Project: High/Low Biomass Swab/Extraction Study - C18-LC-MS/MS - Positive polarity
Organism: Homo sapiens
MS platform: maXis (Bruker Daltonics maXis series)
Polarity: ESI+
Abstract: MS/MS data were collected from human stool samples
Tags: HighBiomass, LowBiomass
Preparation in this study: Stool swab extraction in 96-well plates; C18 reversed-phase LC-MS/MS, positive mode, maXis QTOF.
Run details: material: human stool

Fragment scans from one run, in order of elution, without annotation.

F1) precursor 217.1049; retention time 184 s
217.105 100
195.047 19
139.968 16
153.936 16
195.959 16
137.136 15
172.888 15
102.064 15
158.080 14
212.964 14
105.034 14
201.184 14
175.933 13
129.977 12
193.000 12
109.099 12
176.966 12
169.962 12
139.029 10
135.998 9
151.976 8
167.964 4

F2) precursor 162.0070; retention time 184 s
143.993 100
139.984 98
119.017 76
162.010 62
138.058 61
101.946 57
139.956 57
128.051 55
121.970 52
145.987 51
127.095 49
105.033 40
151.068 27
142.995 26
98.986 20
140.065 9

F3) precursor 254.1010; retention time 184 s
254.098 100
172.099 71
210.049 35
152.978 32
99.046 27
126.978 24
163.079 24
188.028 24
193.094 24
229.989 23
219.130 23
119.002 22
134.963 22
213.986 21
239.154 21
151.070 21
174.113 21
99.984 20
224.960 20
92.091 19
118.004 18
173.102 18
194.043 18
196.081 18
237.221 17
213.141 17
194.084 15
131.070 15

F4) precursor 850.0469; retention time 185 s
807.991 100
808.077 31
458.006 31
645.972 30
236.954 28
465.826 27
692.523 27
809.065 26
249.901 25
449.945 25
809.000 25
672.573 24
749.670 24
752.827 24
480.473 24
735.583 24
249.047 23
366.912 23
235.976 23
461.865 23
696.002 22
451.946 22
223.983 21
296.188 21
348.978 20
543.116 20
670.728 20
251.920 20

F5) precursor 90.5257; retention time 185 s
88.023 100
79.019 40
79.097 8

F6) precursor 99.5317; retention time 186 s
88.021 100
84.042 78
79.021 72
97.028 68
96.012 46
87.082 19
87.004 10

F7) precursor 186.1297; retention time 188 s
145.107 100
163.111 92
162.011 89
164.129 75
144.004 71
161.966 62
171.984 56
155.107 55
119.002 52
107.049 51
180.023 49
146.028 48
133.977 47
181.949 47
146.107 46
186.128 46
89.043 45
164.983 45
144.990 42
127.110 40
154.062 40
142.065 38
110.008 37
159.971 36
181.124 35
106.035 34
167.102 34
163.938 28

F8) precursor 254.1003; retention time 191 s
172.097 100
254.103 63
87.044 54
106.039 38
238.159 32
167.061 29
230.013 27
107.968 26
183.072 25
159.019 24
184.984 24
239.175 24
179.003 23
213.013 23
89.067 23
172.956 22
171.984 22
134.984 21
198.925 21
173.008 20
202.107 19
229.938 19
218.906 18
118.000 17
152.948 17
214.021 17
185.157 17
194.087 17

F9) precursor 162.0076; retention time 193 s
139.983 100
162.010 52
97.994 44
152.064 42
126.891 39
120.977 38
160.074 36
155.916 34
140.055 33
144.990 33
137.983 28
84.959 25
105.036 24
142.969 24
141.842 22
148.894 21
136.955 20
138.982 16
125.990 14
113.962 10
76.996 8
141.026 7

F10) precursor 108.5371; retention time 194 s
88.021 100
97.029 99
98.016 94
105.016 83
77.999 81
79.016 80
97.986 20

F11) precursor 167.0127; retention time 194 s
84.958 100
125.985 55
149.975 40
98.959 37
126.978 33
116.963 28
80.947 27
124.118 27
105.034 24
162.009 24
149.958 23
163.023 22
88.044 21
143.999 20
145.014 17
124.098 16
144.046 10

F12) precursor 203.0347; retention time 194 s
162.010 100
163.004 81
126.052 68
101.058 52
155.980 52
143.985 50
179.118 50
143.998 47
173.068 46
152.904 45
144.097 44
144.990 44
145.987 44
134.048 43
180.010 43
143.995 41
168.994 35
186.005 35
197.001 33
130.084 32
161.059 28
179.168 25
181.057 25
171.865 23
180.031 23
184.031 15
143.883 11
126.106 9

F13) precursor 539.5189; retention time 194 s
498.492 100
489.984 66
519.003 59
507.496 49
199.919 41
321.943 40
150.970 39
481.280 37
395.987 36
298.918 33
442.484 32
509.996 30
509.137 30
194.972 29
345.152 29
453.934 29
278.056 29
487.024 29
489.466 29
507.590 29
170.979 28
498.997 28
454.939 27
499.497 27
520.027 27
279.952 27
373.887 26
392.099 26

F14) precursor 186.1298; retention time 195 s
145.107 100
163.115 84
162.006 65
167.010 65
176.084 64
127.023 63
145.934 61
97.026 58
127.095 57
101.022 56
143.998 56
181.138 56
128.021 54
141.984 52
125.988 50
149.098 50
144.997 45
99.064 42
133.003 41
145.956 40
163.008 39
102.974 36
163.961 36
117.974 33
157.990 33
164.114 32
148.162 15
150.892 12

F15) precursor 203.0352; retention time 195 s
162.008 100
180.018 54
143.997 45
196.979 40
178.963 35
84.963 33
181.989 33
187.132 32
97.989 31
185.019 31
188.129 30
170.998 28
198.150 28
130.089 27
163.008 27
158.994 26
144.999 22
186.961 22
83.048 21
139.005 20
184.917 20
178.987 18
200.099 17
187.957 14
105.036 9

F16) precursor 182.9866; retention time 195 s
159.974 100
113.961 63
141.957 59
160.076 37
131.934 32
176.985 32
97.967 31
147.990 29
169.993 28
162.009 25
144.003 24
180.013 24
164.994 23
174.092 23
123.967 21
160.986 20
128.049 19
142.978 16
170.824 6

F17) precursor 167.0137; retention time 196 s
144.963 100
143.994 85
98.953 84
124.087 74
102.970 62
101.906 56
125.072 51
162.007 48
106.035 47
125.986 47
136.019 46
86.055 45
151.097 45
142.058 43
84.961 41
105.032 37
138.100 33
139.980 33
150.012 25
84.902 24
115.983 23
163.013 15
116.000 10

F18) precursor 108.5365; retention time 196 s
88.023 100
96.008 92
86.005 69
99.022 28
97.992 27

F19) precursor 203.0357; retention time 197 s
143.999 100
162.008 94
102.072 62
160.976 55
95.083 52
178.979 52
189.156 48
180.015 47
130.084 45
197.012 33
155.963 25
113.894 17

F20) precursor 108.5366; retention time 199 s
106.032 100
97.026 47
87.003 46
79.019 35

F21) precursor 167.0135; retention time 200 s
125.987 100
84.960 73
105.033 37
164.019 28
139.050 27
125.092 26
116.963 24
153.091 24
126.974 24
149.939 24
144.009 24
144.997 22
119.973 22
159.119 22
143.991 20
148.988 18
106.037 18
102.968 16
132.973 14
151.200 14
118.997 11
164.042 6
144.958 5

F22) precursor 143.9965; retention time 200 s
84.959 100
104.008 57
122.020 54
92.009 40
97.970 31
102.967 28
121.967 26
125.988 25
124.934 24
98.000 24
143.996 23
116.987 22
124.990 6

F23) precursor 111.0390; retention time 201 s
88.022 100
97.028 67
99.012 55
90.999 51
87.002 50
109.039 47
96.006 45
97.990 39
102.044 36
96.954 19

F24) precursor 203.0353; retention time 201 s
130.088 100
181.055 56
143.996 55
190.141 55
164.983 53
168.078 52
116.004 51
179.022 49
142.967 47
184.957 46
180.022 39
192.095 39
101.956 37
185.033 37
144.103 36
191.083 36
97.984 34
160.990 34
178.969 30
162.010 30
163.005 27
178.995 26
191.165 20
181.990 18
191.107 9
141.050 7

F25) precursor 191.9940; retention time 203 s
167.978 100
168.027 49
149.962 46
131.088 44
136.010 37
169.975 37
151.954 35
130.080 34
128.960 32
103.075 30
105.963 29
136.948 29
145.073 27
84.959 26
117.006 24
168.978 23
162.077 21
137.960 15
162.866 13
162.838 9
161.072 7

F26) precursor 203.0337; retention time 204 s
143.996 100
103.945 88
179.120 82
162.006 80
158.013 78
184.174 71
120.951 69
160.980 69
139.980 65
136.997 64
196.100 64
150.970 62
181.960 62
144.999 60
146.110 58
119.010 56
133.003 56
133.974 56
84.960 55
163.101 55
116.000 54
130.082 54
178.998 52
180.017 51
181.017 44
174.087 36
200.966 35
118.032 32

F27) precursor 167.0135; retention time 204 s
143.999 100
84.960 59
97.993 53
156.000 44
115.042 43
149.934 40
162.004 39
147.959 39
110.004 37
142.985 37
151.092 35
125.987 34
155.972 32
163.010 30
102.978 30
105.038 25
145.016 14

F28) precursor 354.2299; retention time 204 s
314.065 100
310.162 98
295.039 94
313.188 93
121.067 91
274.042 91
303.105 91
327.690 91
278.099 89
309.305 89
292.069 87
179.000 85
116.002 81
297.239 81
169.020 80
292.310 80
168.101 78
226.843 74
285.028 74
120.036 72
331.226 72
348.429 72
316.020 70
284.816 69
296.058 69
348.904 69
160.988 67
162.105 67

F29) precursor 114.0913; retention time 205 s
114.092 100
112.036 10

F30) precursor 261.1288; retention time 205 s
261.130 100
186.112 30
180.061 23
204.045 21
106.082 19
101.065 18
141.991 18
218.986 17
131.081 17
198.956 17
129.054 16
243.934 16
202.958 15
112.076 15
254.149 14
203.038 13
162.011 13
221.041 13
143.998 12
179.008 12
210.935 12
187.116 12
101.034 12
151.827 11
181.965 11
218.959 11
181.095 10
217.072 10

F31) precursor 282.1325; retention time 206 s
186.112 100
155.070 72
186.062 71
265.257 67
101.058 64
254.048 64
167.141 57
211.947 56
203.996 55
129.090 51
209.097 50
282.130 50
157.012 49
177.127 47
153.128 46
166.188 43
201.855 43
205.103 42
243.109 41
239.160 40
237.184 38
187.113 35
262.058 33
225.080 25
199.849 21
210.251 19
163.150 18
139.076 15

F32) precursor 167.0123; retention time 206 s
84.959 100
125.985 70
143.996 62
163.028 48
149.056 39
130.995 36
124.093 35
122.051 34
155.988 34
150.090 30
145.023 29
147.020 29
105.037 25
144.956 24
148.971 24
102.970 19
142.967 19
121.981 18
149.095 15
152.035 13
144.086 8

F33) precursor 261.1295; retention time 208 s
261.132 100
202.998 21
238.030 18
101.065 17
221.041 17
143.995 16
159.971 15
142.940 15
203.032 14
184.074 13
229.121 13
162.009 13
176.110 13
186.115 13
144.994 12
173.013 12
160.988 12
223.077 12
191.025 12
193.042 11
200.125 10
185.068 10
219.062 10
253.098 9
197.009 9
191.952 8
256.924 8
224.960 7

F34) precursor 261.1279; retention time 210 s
261.131 100
186.110 27
203.036 22
220.052 19
162.009 19
240.059 18
178.990 16
220.129 15
101.956 15
197.009 15
187.116 15
144.000 14
256.953 14
188.115 13
179.086 13
214.930 13
221.047 13
239.019 12
105.032 12
180.018 11
219.955 11
207.141 10
226.951 10
136.920 9
184.984 7
144.022 6
221.133 6
162.029 5

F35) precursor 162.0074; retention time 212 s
139.984 100
140.057 92
101.038 73
84.963 72
143.996 72
137.060 71
148.981 71
105.032 67
162.004 65
125.988 58
160.071 54
119.043 43

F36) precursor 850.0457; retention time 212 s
808.000 100
808.997 48
681.585 47
364.965 46
490.377 39
448.016 37
770.637 37
850.051 37
527.427 36
745.376 36
697.860 35
330.023 35
368.987 35
686.509 35
299.926 33
348.967 33
501.459 33
580.730 33
201.940 32
329.831 32
395.279 32
639.863 31
780.626 31
805.659 31
234.966 30
667.899 29
696.983 29
723.154 29

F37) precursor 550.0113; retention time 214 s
519.002 100
442.490 91
231.929 78
337.110 70
429.884 65
498.472 61
527.267 60
463.002 59
527.993 59
429.484 57
461.028 57
312.952 55
486.905 55
497.517 55
520.037 55
526.991 53
323.260 52
473.980 52
98.031 51
303.095 51
98.988 50
485.261 50
375.997 49
229.919 48
537.985 48
429.035 47
343.949 44
510.497 44

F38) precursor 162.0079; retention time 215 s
140.055 100
151.066 91
150.068 65
121.956 63
141.050 61
162.007 59
84.967 58
98.977 58
160.074 54
139.986 51
116.034 50
118.967 50
101.946 48
142.010 43
143.996 42
141.012 41
117.004 40
151.083 39
138.984 38
86.016 19
148.823 19
152.047 16
127.133 14
137.057 13
97.008 5

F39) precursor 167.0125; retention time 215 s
143.996 100
84.959 75
125.987 59
79.872 34
148.058 32
157.055 29
150.958 26
100.990 25
150.007 23
148.979 22
162.014 22
131.088 21
146.030 20
85.961 19
127.910 17
124.144 7
152.055 6

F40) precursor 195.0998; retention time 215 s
195.103 100
136.074 70
133.087 39
107.071 36
153.948 34
89.059 34
152.946 33
172.953 32
153.973 31
140.946 30
190.992 29
98.986 27
124.968 27
151.095 27
172.099 26
178.998 26
162.050 25
137.004 24
177.114 23
163.053 16
170.974 8

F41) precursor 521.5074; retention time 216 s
498.488 100
507.491 33
342.925 30
510.996 27
172.998 26
398.948 26
444.949 25
519.000 24
243.050 24
400.976 23
408.950 23
451.093 23
345.921 23
291.126 23
501.294 22
373.112 22
305.089 21
337.078 21
193.039 20
453.954 20
267.991 20
510.057 20
308.903 19
482.096 19
248.915 19
228.920 18
271.901 18
508.007 18

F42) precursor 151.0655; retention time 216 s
128.036 100
120.036 94
140.062 80
149.064 80
151.066 80
92.032 78
149.047 77
137.025 75
101.032 73
110.008 72
91.012 70
115.951 65
134.938 65
116.933 62
86.985 57
146.023 54
114.966 52
129.878 48
90.978 44
127.092 15
132.005 14

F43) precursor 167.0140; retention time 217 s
125.989 100
84.960 89
105.034 51
119.017 31
84.044 28
142.974 27
133.005 27
162.004 27
167.012 26
150.014 25
143.998 24
145.006 22
148.991 20
124.089 20
131.173 19
163.031 18
112.987 17
130.863 16
126.947 15
150.070 15
84.974 13
144.966 11
156.080 9
148.969 6

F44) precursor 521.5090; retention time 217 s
498.485 100
451.490 54
453.952 54
499.018 51
246.984 45
445.927 45
262.870 43
507.510 43
481.132 41
238.970 39
135.116 34
290.875 34
339.990 34
470.037 33
498.978 33
508.007 33
374.919 32
263.115 30
295.194 29
474.703 29
297.946 29
320.970 29
498.578 29
500.516 29
392.474 28
337.038 27
320.916 26
417.079 26

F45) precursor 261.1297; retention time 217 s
261.130 100
221.044 30
239.240 23
206.066 21
216.039 21
190.062 20
229.031 20
162.008 20
253.136 19
203.126 19
213.995 18
222.047 18
178.998 16
204.034 16
238.865 16
239.043 16
140.986 16
132.051 15
144.003 15
158.020 14
220.020 13
171.034 13
203.032 11
178.105 11
199.069 11
227.140 11
158.997 9
253.944 8

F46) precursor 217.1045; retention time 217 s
217.105 100
197.071 20
100.022 20
88.012 19
158.083 18
97.986 17
146.962 15
199.993 15
105.041 14
169.980 13
186.926 12
199.043 12
194.043 11
201.110 10
195.047 9
133.968 8
215.029 8
193.003 8
172.948 8
155.110 7
75.983 2

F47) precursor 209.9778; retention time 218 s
149.059 100
175.099 63
133.063 62
138.956 62
185.988 62
172.097 61
193.083 61
105.034 59
136.089 58
196.134 54
104.993 50
129.073 50
130.086 50
193.003 50
144.997 49
169.017 49
109.097 47
168.098 43
187.987 40
149.154 38
195.775 38
195.909 33
149.934 31
195.973 21
133.085 20
139.003 14
195.934 14
194.032 11

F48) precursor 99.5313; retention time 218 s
97.028 100
88.025 83
87.943 65

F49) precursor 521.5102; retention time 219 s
507.506 100
498.489 92
498.994 82
95.010 57
423.973 44
334.891 42
405.143 42
442.273 41
445.691 41
477.497 40
211.094 38
489.479 38
435.040 36
242.019 36
320.186 36
339.990 36
451.545 35
482.663 34
416.965 32
337.118 31
210.156 30
330.102 30
352.191 30
419.404 30
338.108 30
462.515 29
313.206 28
511.436 28

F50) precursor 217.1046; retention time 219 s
217.105 100
188.055 29
175.030 26
156.065 23
195.049 22
181.156 20
179.006 20
158.080 18
169.069 18
176.021 18
155.990 18
132.005 17
201.105 17
174.935 16
177.930 15
105.034 15
172.089 15
186.040 12
194.991 12
177.157 11
140.998 8
148.979 5
207.126 4

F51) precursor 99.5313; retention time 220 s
88.022 100
97.030 53
89.041 33
91.044 21
